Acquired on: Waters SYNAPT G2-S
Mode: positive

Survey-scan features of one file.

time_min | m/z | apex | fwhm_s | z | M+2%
7.21 | 337.250 | 8.3e3 | 25 | - | -
7.21 | 412.281 | 5.7e3 | 17 | - | -
7.21 | 631.338 | 2.9e3 | 20 | - | -
7.29 | 513.262 | 1.5e4 | 12 | - | -
7.29 | 370.201 | 2.8e3 | 12 | - | -
7.29 | 383.164 | 2.2e3 | 15 | - | -
7.34 | 485.263 | 1.3e4 | 16 | - | -
7.34 | 271.186 | 5.5e3 | 12 | - | -
7.34 | 357.275 | 4.7e3 | 28 | - | -
7.34 | 591.307 | 4.3e3 | 16 | - | -
7.40 | 416.313 | 3.1e4 | 20 | - | -
7.40 | 479.270 | 3.4e3 | 16 | - | -
7.40 | 437.212 | 2.5e3 | 12 | - | -
7.62 | 209.116 | 4.1e4 | 25 | - | -
7.67 | 139.987 | 3.1e3 | 137 | - | -
7.67 | 350.251 | 2.6e3 | 25 | 1 | -
7.81 | 437.189 | 7.9e3 | 33 | - | -
7.87 | 239.160 | 3.2e3 | 12 | - | -
7.95 | 285.202 | 4.6e3 | 16 | - | -
8.00 | 253.138 | 5.8e3 | 16 | - | -
8.00 | 307.185 | 2.4e3 | 16 | - | -
8.14 | 359.237 | 2.0e4 | 16 | 1 | 3
8.22 | 332.328 | 1.6e4 | 12 | 1 | -
8.22 | 241.175 | 4.8e3 | 23 | - | -
8.60 | 365.132 | 7.1e4 | 13 | 1 | -
8.60 | 381.106 | 3.6e3 | 13 | - | -
8.60 | 335.216 | 3.4e3 | 20 | 1 | -
8.60 | 269.206 | 2.4e3 | 20 | - | -
8.68 | 335.123 | 9.1e4 | 12 | - | -
8.68 | 351.096 | 2.0e4 | 12 | - | -
8.68 | 361.232 | 7.0e3 | 23 | - | -
8.68 | 317.206 | 2.8e3 | 20 | - | -
8.68 | 279.191 | 2.7e3 | 25 | 1 | -
8.74 | 301.138 | 6.8e4 | 12 | 1 | -
8.74 | 317.113 | 2.4e3 | 12 | - | -
8.94 | 283.222 | 3.2e3 | 16 | - | -
9.01 | 313.212 | 8.9e3 | 16 | - | -
9.01 | 463.298 | 3.8e3 | 13 | - | -
9.01 | 419.273 | 2.8e3 | 13 | - | -
9.07 | 331.222 | 5.0e3 | 13 | 1 | -
9.07 | 375.247 | 4.5e3 | 13 | - | -
9.07 | 350.263 | 4.4e3 | 16 | - | -
9.15 | 309.201 | 4.9e3 | 12 | - | -
9.21 | 297.237 | 2.7e4 | 16 | 1 | -
9.21 | 341.263 | 1.0e4 | 20 | 1 | -
9.21 | 228.230 | 2.6e3 | 16 | - | -
9.35 | 385.289 | 2.8e3 | 16 | - | -
9.40 | 144.101 | 3.2e3 | 80 | - | -
9.48 | 311.253 | 5.8e4 | 13 | 1 | -
9.48 | 355.279 | 1.6e4 | 20 | 1 | -
9.48 | 170.095 | 5.9e3 | 175 | 1 | -
9.54 | 170.095 | 5.7e3 | 33 | 1 | -
9.54 | 256.262 | 5.7e3 | 16 | - | -
9.54 | 184.888 | 3.3e3 | 84 | 1 | -
9.62 | 337.232 | 2.6e3 | 15 | 1 | -
9.62 | 399.304 | 2.5e3 | 31 | 1 | -
9.68 | 217.103 | 5.9e3 | 261 | - | -
9.81 | 325.268 | 1.1e4 | 16 | 1 | -
9.81 | 369.294 | 2.8e3 | 20 | 1 | -
9.81 | 273.165 | 2.3e3 | 266 | - | -
9.87 | 158.963 | 2.4e3 | 182 | - | -
9.95 | 311.124 | 2.4e3 | 20 | - | -
10.08 | 550.623 | 3.3e3 | 15 | - | -
10.14 | 173.077 | 1.0e4 | 258 | 1 | 2
10.27 | 495.336 | 2.5e3 | 12 | - | -
10.60 | 413.262 | 2.7e4 | 16 | 1 | -
10.60 | 429.236 | 4.9e3 | 16 | - | -
10.66 | 393.294 | 7.3e3 | 20 | 1 | -
10.73 | 553.376 | 2.3e3 | 16 | - | -
10.87 | 338.339 | 3.2e3 | 21 | - | -
11.00 | 582.396 | 3.0e3 | 11 | - | -
11.12 | 441.293 | 6.5e3 | 24 | 1 | -
11.12 | 226.950 | 3.9e3 | 173 | - | -
12.25 | 610.178 | 6.0e3 | 16 | 1 | 43
12.57 | 215.124 | 3.2e3 | 258 | - | -
12.63 | 684.195 | 2.3e3 | 16 | 1 | 47
12.84 | 685.428 | 5.5e3 | 11 | - | -
13.17 | 124.086 | 1.1e4 | 256 | - | -
13.23 | 229.139 | 4.5e3 | 261 | - | -
13.23 | 216.921 | 3.3e3 | 20 | - | -
13.31 | 226.950 | 2.4e4 | 12 | - | -
13.31 | 230.139 | 5.8e3 | 15 | - | -
13.31 | 194.116 | 4.2e3 | 20 | - | -
13.36 | 118.086 | 6.0e3 | 12 | - | -
13.42 | 130.957 | 4.4e3 | 12 | - | -
13.50 | 131.929 | 6.3e3 | 16 | - | -
13.50 | 115.956 | 4.0e3 | 12 | - | -
13.64 | 113.963 | 1.6e4 | 36 | 1 | -
13.77 | 137.987 | 1.1e4 | 40 | 1 | -
13.77 | 141.958 | 3.3e3 | 36 | - | -
13.83 | 190.932 | 5.7e3 | 47 | - | -
13.83 | 159.956 | 2.9e3 | 50 | - | -
13.83 | 112.955 | 2.6e3 | 47 | - | -
13.83 | 130.966 | 2.3e3 | 51 | - | -
13.88 | 126.971 | 2.6e3 | 51 | 1 | 14
